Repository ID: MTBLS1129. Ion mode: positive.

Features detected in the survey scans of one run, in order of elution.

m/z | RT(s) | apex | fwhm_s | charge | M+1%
782.412 | 156 | 4.7e3 | 2 | 2 | 101
453.984 | 156 | 4.7e3 | 2 | - | -
753.397 | 156 | 4.6e3 | 2 | - | -
950.092 | 156 | 4.5e3 | 2 | - | -
660.493 | 156 | 4.4e3 | 2 | - | -
628.336 | 156 | 4.3e3 | 2 | - | -
713.220 | 156 | 4.3e3 | 2 | - | -
924.677 | 156 | 4.2e3 | 2 | - | -
924.878 | 156 | 4.1e3 | 2 | - | -
798.400 | 156 | 4.1e3 | 2 | - | -
545.288 | 156 | 4.0e3 | 2 | 1 | 41
950.691 | 156 | 3.9e3 | 2 | - | -
813.750 | 156 | 3.8e3 | 2 | - | -
993.504 | 156 | 2.8e4 | 2 | 1 | 11
993.702 | 156 | 2.6e4 | 2 | - | -
679.067 | 156 | 2.2e4 | 3 | - | -
834.414 | 156 | 2.2e4 | 2 | - | -
993.906 | 156 | 2.0e4 | 2 | - | -
993.302 | 156 | 2.0e4 | 2 | 1 | 34
715.355 | 156 | 1.6e4 | 2 | - | -
834.246 | 156 | 1.6e4 | 2 | 3 | 133
715.641 | 156 | 1.3e4 | 2 | - | -
621.073 | 156 | 1.2e4 | 3 | - | -
994.104 | 156 | 1.1e4 | 2 | - | -
770.738 | 156 | 1.1e4 | 2 | - | -
715.213 | 156 | 1.1e4 | 2 | - | -
621.821 | 156 | 1.1e4 | 2 | - | -
448.189 | 156 | 1.0e4 | 2 | 3 | 67
670.924 | 156 | 9.1e3 | 2 | - | -
993.099 | 156 | 8.0e3 | 2 | - | -
782.577 | 156 | 7.6e3 | 2 | - | -
671.064 | 156 | 7.3e3 | 3 | - | -
715.788 | 156 | 7.3e3 | 3 | - | -
835.081 | 156 | 7.2e3 | 2 | - | -
678.791 | 156 | 7.0e3 | 3 | - | -
578.430 | 156 | 6.9e3 | 2 | - | -
782.737 | 156 | 6.8e3 | 3 | - | -
695.072 | 156 | 6.5e3 | 2 | - | -
679.643 | 156 | 6.1e3 | 2 | - | -
818.413 | 156 | 5.8e3 | 3 | - | -
671.209 | 156 | 5.7e3 | 2 | - | -
695.221 | 156 | 5.6e3 | 2 | - | -
834.086 | 156 | 5.6e3 | 2 | - | -
594.564 | 156 | 5.5e3 | 3 | - | -
697.504 | 156 | 5.4e3 | 2 | - | -
661.208 | 156 | 5.3e3 | 2 | - | -
619.198 | 156 | 5.3e3 | 2 | - | -
715.928 | 156 | 5.2e3 | 2 | - | -
950.289 | 156 | 4.9e3 | 2 | - | -
695.358 | 156 | 4.6e3 | 4 | - | -
671.349 | 156 | 4.3e3 | 2 | - | -
587.305 | 156 | 4.1e3 | 2 | - | -
841.068 | 156 | 4.1e3 | 2 | - | -
715.069 | 156 | 4.0e3 | 2 | - | -
218.977 | 156 | 3.7e3 | 5 | - | -
516.288 | 157 | 1.3e4 | 2 | 2 | 51
694.930 | 157 | 6.5e3 | 2 | - | -
587.190 | 157 | 4.4e3 | 2 | - | -
697.790 | 157 | 4.3e3 | 2 | - | -
383.230 | 157 | 4.1e3 | 3 | - | -
605.330 | 157 | 2.8e4 | 2 | 2 | 60
403.893 | 157 | 2.1e4 | 2 | 3 | 65
745.418 | 157 | 1.1e4 | 2 | - | -
416.540 | 157 | 9.8e3 | 2 | 3 | 63
397.887 | 157 | 6.7e3 | 2 | - | -
399.523 | 157 | 5.0e3 | 2 | 3 | 75
697.647 | 157 | 4.9e3 | 2 | - | -
616.320 | 157 | 3.9e3 | 2 | - | -
409.214 | 157 | 3.8e3 | 3 | - | -
575.340 | 157 | 1.0e4 | 2 | 2 | 73
392.186 | 157 | 5.3e3 | 2 | - | -
373.215 | 157 | 5.2e3 | 2 | - | -
384.706 | 157 | 4.1e3 | 2 | - | -
383.897 | 158 | 1.8e4 | 2 | 3 | 54
456.648 | 158 | 8.8e3 | 2 | - | -
570.804 | 158 | 6.8e3 | 2 | - | -
442.588 | 158 | 6.5e3 | 2 | - | -
457.048 | 158 | 5.9e3 | 2 | - | -
608.312 | 158 | 5.5e3 | 2 | - | -
231.907 | 158 | 5.3e3 | 3 | - | -
456.848 | 158 | 1.0e4 | 2 | - | -
476.240 | 158 | 9.9e3 | 2 | - | -
475.989 | 158 | 8.9e3 | 2 | 2 | 50
634.315 | 158 | 7.0e3 | 2 | 3 | 86
646.627 | 158 | 6.8e3 | 2 | - | -
565.929 | 158 | 6.4e3 | 2 | - | -
570.553 | 158 | 5.4e3 | 2 | - | -
754.230 | 158 | 5.1e3 | 2 | 3 | 74
650.837 | 158 | 4.1e3 | 2 | 3 | 82
948.487 | 158 | 4.1e3 | 2 | - | -
677.497 | 158 | 2.7e4 | 2 | - | -
677.639 | 158 | 2.6e4 | 2 | - | -
677.352 | 158 | 2.4e4 | 2 | - | -
677.784 | 158 | 2.0e4 | 2 | - | -
592.937 | 158 | 1.9e4 | 2 | - | -
790.243 | 158 | 1.9e4 | 2 | - | -
790.409 | 158 | 1.7e4 | 2 | - | -
593.060 | 158 | 1.5e4 | 2 | - | -
320.123 | 158 | 1.3e4 | 2 | - | -
790.576 | 158 | 1.2e4 | 2 | - | -
592.810 | 158 | 1.2e4 | 2 | 2 | 51
677.925 | 158 | 1.1e4 | 2 | - | -
593.187 | 158 | 1.1e4 | 2 | - | -
507.937 | 158 | 7.2e3 | 2 | - | -
948.085 | 158 | 6.5e3 | 2 | - | -
592.688 | 158 | 5.7e3 | 2 | - | -
948.285 | 158 | 5.7e3 | 2 | - | -
678.069 | 158 | 5.6e3 | 2 | - | -
754.400 | 158 | 5.4e3 | 2 | - | -
508.101 | 158 | 5.3e3 | 2 | - | -
947.885 | 158 | 5.3e3 | 2 | - | -
646.487 | 158 | 5.1e3 | 2 | - | -
507.617 | 158 | 4.9e3 | 2 | - | -
609.316 | 158 | 4.7e3 | 2 | - | -
733.841 | 158 | 4.6e3 | 2 | - | -
566.049 | 158 | 4.5e3 | 2 | - | -
790.913 | 158 | 4.4e3 | 2 | - | -
593.438 | 158 | 3.9e3 | 2 | - | -
390.802 | 159 | 2.1e4 | 3 | - | -
725.394 | 159 | 1.1e4 | 2 | 2 | 72
483.939 | 159 | 9.7e3 | 2 | 3 | 83
363.206 | 159 | 9.0e3 | 2 | - | -
363.455 | 159 | 7.8e3 | 2 | - | -
646.770 | 159 | 5.2e3 | 2 | - | -
218.974 | 159 | 4.0e3 | 2 | - | -
736.386 | 159 | 4.0e3 | 3 | 2 | 84
390.808 | 159 | 2.0e4 | 2 | - | -
390.601 | 159 | 1.8e4 | 2 | - | -
391.004 | 159 | 1.3e4 | 2 | - | -
488.001 | 159 | 1.3e4 | 2 | 2 | 62
325.673 | 159 | 9.5e3 | 2 | 3 | 64
391.206 | 159 | 6.4e3 | 2 | - | -
366.901 | 159 | 5.6e3 | 2 | 3 | 48
201.124 | 159 | 4.3e3 | 3 | - | -
650.332 | 159 | 4.0e3 | 2 | 3 | 118
488.254 | 159 | 1.2e4 | 2 | - | -
360.212 | 159 | 8.1e3 | 3 | - | -
332.218 | 159 | 5.0e3 | 2 | - | -
478.599 | 159 | 4.0e3 | 1 | - | -
495.258 | 159 | 3.9e3 | 2 | - | -
388.253 | 160 | 2.1e4 | 2 | 1 | 19
519.767 | 160 | 1.5e4 | 2 | 2 | 61
371.227 | 160 | 1.4e4 | 2 | - | -
394.230 | 160 | 9.0e3 | 2 | - | -
593.907 | 160 | 8.1e3 | 2 | - | -
325.206 | 160 | 8.0e3 | 2 | 3 | 56
449.938 | 160 | 5.7e3 | 3 | - | -
487.306 | 160 | 4.9e3 | 2 | - | -
362.237 | 160 | 4.0e3 | 2 | - | -
706.084 | 160 | 9.3e3 | 3 | - | -
706.231 | 160 | 8.8e3 | 3 | - | -
571.098 | 160 | 7.5e3 | 3 | - | -
594.108 | 160 | 7.3e3 | 2 | - | -
272.933 | 160 | 6.7e3 | 13 | - | -
617.946 | 160 | 6.1e3 | 3 | - | -
571.298 | 160 | 6.0e3 | 3 | - | -
570.897 | 160 | 5.4e3 | 2 | - | -
359.494 | 160 | 4.8e3 | 2 | - | -
618.069 | 160 | 4.3e3 | 3 | - | -
126.990 | 160 | 4.2e3 | 5 | - | -
571.500 | 160 | 3.7e3 | 3 | - | -
585.602 | 160 | 9.2e3 | 2 | 3 | 95
368.695 | 160 | 8.1e3 | 2 | - | -
823.593 | 160 | 6.9e3 | 2 | - | -
705.942 | 160 | 6.8e3 | 3 | - | -
706.366 | 160 | 6.6e3 | 2 | - | -
177.954 | 160 | 6.2e3 | 21 | - | -
509.238 | 160 | 6.1e3 | 2 | 2 | 57
273.955 | 160 | 5.8e3 | 9 | - | -
494.266 | 160 | 5.4e3 | 3 | - | -
586.269 | 160 | 4.9e3 | 2 | - | -
357.220 | 160 | 4.7e3 | 2 | 2 | 40
713.425 | 160 | 4.3e3 | 2 | - | -
706.514 | 160 | 4.0e3 | 2 | - | -
823.421 | 160 | 3.7e3 | 2 | 3 | 169
687.322 | 161 | 5.7e3 | 1 | 2 | 64
494.015 | 161 | 4.9e3 | 2 | 2 | 50
606.822 | 161 | 4.7e3 | 2 | - | -
544.750 | 161 | 4.5e3 | 2 | 2 | 74
417.703 | 161 | 2.9e4 | 2 | - | -
556.264 | 161 | 2.1e4 | 2 | 3 | 74
814.916 | 161 | 2.1e4 | 2 | 2 | 81
272.186 | 161 | 9.6e3 | 3 | - | -
672.354 | 161 | 8.6e3 | 2 | 1 | 39
605.310 | 161 | 5.3e3 | 2 | - | -
450.503 | 161 | 5.2e3 | 2 | - | -
414.741 | 161 | 5.0e3 | 3 | - | -
377.145 | 161 | 4.9e3 | 2 | - | -
427.190 | 161 | 4.6e3 | 2 | 1 | 46
833.891 | 161 | 4.3e3 | 2 | - | -
568.911 | 161 | 4.2e3 | 2 | 3 | 84
336.193 | 161 | 4.0e3 | 2 | - | -
578.315 | 161 | 4.0e3 | 2 | - | -
663.520 | 161 | 4.0e3 | 2 | 3 | 95
413.708 | 161 | 3.8e3 | 2 | - | -
617.361 | 161 | 2.4e4 | 2 | 1 | 26
537.612 | 161 | 9.8e3 | 2 | 3 | 86
557.279 | 161 | 6.6e3 | 2 | - | -
557.087 | 161 | 5.7e3 | 2 | - | -
418.202 | 161 | 5.5e3 | 2 | - | -
